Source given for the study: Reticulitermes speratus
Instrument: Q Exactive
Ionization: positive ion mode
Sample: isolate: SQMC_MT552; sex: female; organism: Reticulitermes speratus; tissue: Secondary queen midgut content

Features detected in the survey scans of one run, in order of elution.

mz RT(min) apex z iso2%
474.1358 16.35 2.7e4 - -
356.3523 16.35 2.5e4 - -
441.8884 16.35 2.2e4 - -
318.1912 16.35 2.2e4 - -
333.9743 16.38 3.3e4 - -
338.0089 16.38 2.3e4 - -
834.2401 16.38 2.2e4 - -
533.3411 16.44 6.2e4 - -
225.1023 16.44 3.3e4 - -
341.9045 16.44 3.0e4 - -
290.9472 16.44 2.5e4 - -
354.3364 16.47 1.1e5 - -
330.9660 16.47 6.3e4 - -
244.1907 16.47 6.0e4 - -
343.1648 16.47 4.2e4 - -
357.2999 16.47 3.9e4 - -
916.5696 16.47 3.5e4 - -
380.9484 16.47 2.9e4 - -
321.2063 16.47 2.8e4 - -
283.2253 16.47 2.3e4 - -
228.1959 16.49 1.2e5 - -
269.0631 16.49 5.1e4 - -
276.2168 16.49 4.1e4 - -
423.7768 16.49 3.5e4 - -
359.8906 16.49 3.1e4 - -
266.1984 16.49 3.1e4 - -
343.2842 16.49 2.9e4 - -
239.1278 16.49 2.6e4 - -
277.9388 16.49 2.3e4 - -
763.3710 16.53 5.7e4 - -
494.2500 16.53 5.4e4 - -
533.8426 16.53 5.4e4 - -
490.3176 16.53 5.3e4 - -
287.8886 16.53 5.1e4 - -
539.1634 16.53 4.5e4 - -
338.9072 16.53 4.4e4 - -
347.9464 16.53 4.2e4 - -
740.4637 16.53 3.5e4 - -
513.8427 16.53 3.3e4 - -
311.9458 16.53 3.2e4 - -
